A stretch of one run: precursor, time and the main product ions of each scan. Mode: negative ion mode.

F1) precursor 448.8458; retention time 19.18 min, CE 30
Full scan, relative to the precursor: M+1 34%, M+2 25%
productMz: [412.8246]
abundance: [100]

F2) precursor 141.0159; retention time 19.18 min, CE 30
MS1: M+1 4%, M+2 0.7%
productMz: [53.0772, 59.0127, 59.0142, 119.0863]
abundance: [16, 100, 18, 19]

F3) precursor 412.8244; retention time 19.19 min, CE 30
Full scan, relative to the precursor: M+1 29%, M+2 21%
productMz: [82.9530, 370.8683, 412.8245]
abundance: [2, 1, 100]

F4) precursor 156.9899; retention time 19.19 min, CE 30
productMz: [59.0127, 61.0169]
abundance: [100, 7]

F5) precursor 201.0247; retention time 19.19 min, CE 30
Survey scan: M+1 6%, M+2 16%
productMz: [59.0127, 157.0347, 159.0140, 201.0248]
abundance: [100, 11, 4, 27]

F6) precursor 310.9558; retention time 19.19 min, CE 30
productMz: [232.9241, 274.8806, 292.8912]
abundance: [3, 100, 57]

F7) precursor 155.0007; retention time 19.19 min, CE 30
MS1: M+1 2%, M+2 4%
productMz: [59.0127]
abundance: [100]

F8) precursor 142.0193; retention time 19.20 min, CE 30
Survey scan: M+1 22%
productMz: [59.0128, 60.0161, 81.9807, 97.9592, 110.0981, 111.1502]
abundance: [100, 93, 31, 33, 37, 32]

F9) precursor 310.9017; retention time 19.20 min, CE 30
productMz: [274.8807, 292.8913]
abundance: [100, 57]

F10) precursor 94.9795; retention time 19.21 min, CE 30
productMz: [76.9690, 94.9796]
abundance: [100, 26]

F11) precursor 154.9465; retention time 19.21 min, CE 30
productMz: [59.0128, 154.9464]
abundance: [100, 22]

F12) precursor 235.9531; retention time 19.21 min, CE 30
productMz: [61.9872, 217.9090]
abundance: [100, 4]

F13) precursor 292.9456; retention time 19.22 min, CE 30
productMz: [232.9243, 274.8806]
abundance: [18, 100]

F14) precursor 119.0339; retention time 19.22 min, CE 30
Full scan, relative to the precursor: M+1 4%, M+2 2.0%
productMz: [55.5684, 62.8374, 71.4767, 77.5103, 94.0295, 94.6227, 98.9316, 104.8245, 115.1700]
abundance: [80, 100, 71, 86, 80, 71, 85, 69, 85]

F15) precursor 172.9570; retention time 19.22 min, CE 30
productMz: [154.9465, 172.9571]
abundance: [100, 13]

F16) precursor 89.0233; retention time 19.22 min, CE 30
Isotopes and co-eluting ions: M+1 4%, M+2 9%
productMz: [55.0285, 60.9920, 71.0127, 87.0076, 89.0233]
abundance: [1, 3, 1, 1, 100]

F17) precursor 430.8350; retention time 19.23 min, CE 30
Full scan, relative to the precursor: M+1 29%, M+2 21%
productMz: [412.8246]
abundance: [100]

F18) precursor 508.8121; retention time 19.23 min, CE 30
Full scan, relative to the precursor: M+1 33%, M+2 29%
productMz: [412.8242, 490.8015, 508.8122]
abundance: [5, 41, 100]

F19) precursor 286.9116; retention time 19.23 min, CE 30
productMz: [232.9243]
abundance: [100]

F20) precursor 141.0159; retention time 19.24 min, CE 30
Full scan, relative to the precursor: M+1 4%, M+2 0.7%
productMz: [56.0461, 59.0126, 66.0150, 121.9851]
abundance: [15, 100, 14, 15]

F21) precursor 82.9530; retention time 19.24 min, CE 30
productMz: [66.9582, 82.9531]
abundance: [4, 100]

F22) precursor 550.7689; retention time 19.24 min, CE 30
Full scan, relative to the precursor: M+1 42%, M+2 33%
productMz: [274.8810, 508.8137, 532.7585, 550.7690]
abundance: [12, 3, 56, 100]

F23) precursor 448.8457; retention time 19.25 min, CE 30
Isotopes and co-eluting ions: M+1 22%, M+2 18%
productMz: [412.8246]
abundance: [100]

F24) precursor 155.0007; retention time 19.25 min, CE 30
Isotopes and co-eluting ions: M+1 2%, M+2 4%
productMz: [59.0127]
abundance: [100]

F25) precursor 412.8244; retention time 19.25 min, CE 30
productMz: [82.9530, 254.9064, 370.8679, 412.8244]
abundance: [2, 1, 1, 100]

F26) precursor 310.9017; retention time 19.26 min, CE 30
productMz: [274.8807, 292.8913]
abundance: [100, 59]

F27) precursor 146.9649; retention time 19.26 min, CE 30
productMz: [61.9872, 70.2521, 79.3653, 87.9046, 95.6942, 100.0872, 106.5232, 109.4581, 114.5927]
abundance: [100, 7, 8, 8, 7, 7, 7, 11, 8]

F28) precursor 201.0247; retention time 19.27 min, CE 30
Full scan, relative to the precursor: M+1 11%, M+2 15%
productMz: [59.0127, 157.0348, 159.0141, 201.0249]
abundance: [100, 11, 4, 29]

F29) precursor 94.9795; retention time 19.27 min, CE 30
productMz: [76.9690, 94.9796]
abundance: [100, 26]

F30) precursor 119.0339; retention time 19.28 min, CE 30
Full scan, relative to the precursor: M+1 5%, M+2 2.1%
productMz: [56.8253, 74.7139, 90.4498, 96.1651, 107.1100]
abundance: [77, 90, 77, 100, 82]

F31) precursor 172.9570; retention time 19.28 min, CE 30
productMz: [154.9463, 172.9570]
abundance: [100, 13]

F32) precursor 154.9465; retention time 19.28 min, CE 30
productMz: [59.0127, 154.9464]
abundance: [100, 22]

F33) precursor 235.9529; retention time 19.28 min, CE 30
productMz: [61.9872, 217.9086]
abundance: [100, 4]

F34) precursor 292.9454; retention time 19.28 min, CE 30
productMz: [232.9243, 274.8806]
abundance: [21, 100]

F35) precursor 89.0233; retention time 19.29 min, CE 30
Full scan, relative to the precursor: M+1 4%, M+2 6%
productMz: [60.9920, 64.0069, 71.0127, 87.0076, 89.0234]
abundance: [2, 1, 2, 1, 100]

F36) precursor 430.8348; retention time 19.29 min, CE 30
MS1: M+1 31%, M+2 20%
productMz: [412.8248]
abundance: [100]

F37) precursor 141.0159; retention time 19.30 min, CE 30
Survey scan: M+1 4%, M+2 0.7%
productMz: [59.0126, 99.0254, 123.1163, 128.9144]
abundance: [100, 14, 17, 14]

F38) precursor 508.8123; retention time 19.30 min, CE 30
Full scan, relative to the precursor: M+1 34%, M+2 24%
productMz: [412.8243, 490.8016, 508.8124]
abundance: [4, 37, 100]

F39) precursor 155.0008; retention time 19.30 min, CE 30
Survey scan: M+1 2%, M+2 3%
productMz: [59.0127]
abundance: [100]

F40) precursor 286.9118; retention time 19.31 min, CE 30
productMz: [232.9243]
abundance: [100]

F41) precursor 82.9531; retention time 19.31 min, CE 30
productMz: [66.9581, 82.9530]
abundance: [4, 100]

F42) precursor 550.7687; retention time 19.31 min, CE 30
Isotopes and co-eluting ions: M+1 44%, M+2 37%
productMz: [204.1757, 274.8806, 275.1086, 300.0568, 497.7035, 531.3018, 532.7582, 533.4948, 534.8134, 550.7690]
abundance: [2, 9, 2, 2, 2, 2, 56, 2, 2, 100]

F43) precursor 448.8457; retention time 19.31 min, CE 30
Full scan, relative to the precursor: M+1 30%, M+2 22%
productMz: [412.8247]
abundance: [100]

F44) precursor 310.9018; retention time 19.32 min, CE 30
productMz: [274.8808, 292.8913]
abundance: [100, 58]

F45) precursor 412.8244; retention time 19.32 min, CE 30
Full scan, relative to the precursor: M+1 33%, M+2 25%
productMz: [82.9531, 370.8680, 395.8205, 412.8249]
abundance: [2, 1, 1, 100]

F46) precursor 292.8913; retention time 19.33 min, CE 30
productMz: [232.9244, 274.8809, 292.8914]
abundance: [19, 100, 24]

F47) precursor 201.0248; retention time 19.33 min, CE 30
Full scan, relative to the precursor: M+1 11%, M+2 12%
productMz: [59.0128, 157.0348, 159.0140, 201.0248]
abundance: [100, 11, 3, 28]

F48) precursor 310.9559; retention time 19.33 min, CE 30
productMz: [274.8807, 292.8912]
abundance: [100, 57]

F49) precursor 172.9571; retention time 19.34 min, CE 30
productMz: [154.9464, 172.9571]
abundance: [100, 13]

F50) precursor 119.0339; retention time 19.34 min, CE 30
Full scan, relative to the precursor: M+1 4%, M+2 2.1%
productMz: [69.3346, 71.5381, 98.5910, 99.9419]
abundance: [100, 70, 81, 90]

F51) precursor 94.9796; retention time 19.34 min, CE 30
productMz: [76.9689, 94.9795]
abundance: [100, 25]

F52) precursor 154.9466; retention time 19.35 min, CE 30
productMz: [59.0128, 154.9465]
abundance: [100, 23]

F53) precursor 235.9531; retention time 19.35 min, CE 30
productMz: [61.9872, 217.9089]
abundance: [100, 4]

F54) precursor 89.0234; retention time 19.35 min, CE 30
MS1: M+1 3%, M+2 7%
productMz: [60.9920, 69.9765, 71.0127, 73.0760, 85.8857, 87.0079, 89.0234]
abundance: [2, 1, 2, 1, 1, 2, 100]

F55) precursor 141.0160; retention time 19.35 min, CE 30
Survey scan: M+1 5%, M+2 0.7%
productMz: [52.4949, 59.0127, 59.8764, 65.8025, 66.7248, 74.2510, 84.0503, 90.6365, 95.6915, 98.8684, 106.6224, 118.4210, 134.7868]
abundance: [11, 100, 14, 13, 12, 13, 12, 11, 14, 12, 13, 13, 15]

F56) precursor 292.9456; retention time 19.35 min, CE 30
productMz: [232.9244, 274.8808]
abundance: [20, 100]

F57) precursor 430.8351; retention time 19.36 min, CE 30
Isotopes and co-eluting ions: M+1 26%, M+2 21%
productMz: [412.8247]
abundance: [100]

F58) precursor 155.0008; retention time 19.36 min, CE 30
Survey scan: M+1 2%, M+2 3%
productMz: [59.0127]
abundance: [100]

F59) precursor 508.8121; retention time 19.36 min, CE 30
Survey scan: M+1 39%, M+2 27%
productMz: [412.8239, 490.8017, 508.8123]
abundance: [4, 44, 100]

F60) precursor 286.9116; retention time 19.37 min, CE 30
productMz: [232.9243]
abundance: [100]

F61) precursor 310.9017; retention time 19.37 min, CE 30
productMz: [274.8807, 292.8913]
abundance: [100, 56]

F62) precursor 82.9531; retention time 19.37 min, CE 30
productMz: [66.9581, 82.9530]
abundance: [3, 100]

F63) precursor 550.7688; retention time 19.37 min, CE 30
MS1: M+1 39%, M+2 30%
productMz: [71.9806, 246.8497, 274.8806, 300.0571, 508.8135, 532.7585, 550.7691]
abundance: [2, 2, 11, 2, 3, 52, 100]

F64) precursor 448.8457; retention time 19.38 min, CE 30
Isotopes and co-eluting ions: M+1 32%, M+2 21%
productMz: [412.8249]
abundance: [100]

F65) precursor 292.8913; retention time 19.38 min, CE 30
productMz: [232.9243, 274.8807, 292.8913]
abundance: [20, 100, 26]

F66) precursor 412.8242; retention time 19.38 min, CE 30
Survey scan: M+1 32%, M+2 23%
productMz: [82.9531, 370.8685, 412.8250]
abundance: [2, 1, 100]

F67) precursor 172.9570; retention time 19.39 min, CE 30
productMz: [154.9464, 172.9571]
abundance: [100, 13]

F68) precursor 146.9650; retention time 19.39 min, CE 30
productMz: [54.0717, 61.9872, 72.0515]
abundance: [10, 100, 9]

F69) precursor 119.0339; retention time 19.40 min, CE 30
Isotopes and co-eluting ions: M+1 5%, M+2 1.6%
productMz: [56.3069, 61.8041, 77.5145, 101.0685]
abundance: [100, 83, 91, 98]

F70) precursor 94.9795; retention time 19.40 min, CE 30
productMz: [76.9689, 94.9795]
abundance: [100, 27]

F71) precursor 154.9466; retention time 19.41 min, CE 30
productMz: [59.0127, 154.9465]
abundance: [100, 23]

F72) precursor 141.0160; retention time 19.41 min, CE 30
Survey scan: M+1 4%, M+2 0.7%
productMz: [50.1776, 52.0162, 52.3927, 59.0127, 68.2237, 79.4004, 124.6395]
abundance: [12, 14, 14, 100, 15, 14, 14]

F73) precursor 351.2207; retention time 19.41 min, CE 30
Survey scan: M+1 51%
productMz: [116.9275, 255.2327, 255.8813, 274.8807, 275.8808, 292.8912, 293.8918, 294.8887, 314.8729, 332.8441, 332.8683]
abundance: [50, 100, 3, 39, 3, 31, 3, 7, 15, 9, 3]

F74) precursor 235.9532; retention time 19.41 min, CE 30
productMz: [61.9872, 217.9091]
abundance: [100, 4]

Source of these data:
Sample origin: Mus musculus
Acquired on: Thermo Q Exactive HF-X Orbitrap
Extract: acetonitrile/methanol/water 4/4/2
Method: HILIC negative mode
Material: Liver
Genotype: wild type
Treatment: fed (control)
Sample: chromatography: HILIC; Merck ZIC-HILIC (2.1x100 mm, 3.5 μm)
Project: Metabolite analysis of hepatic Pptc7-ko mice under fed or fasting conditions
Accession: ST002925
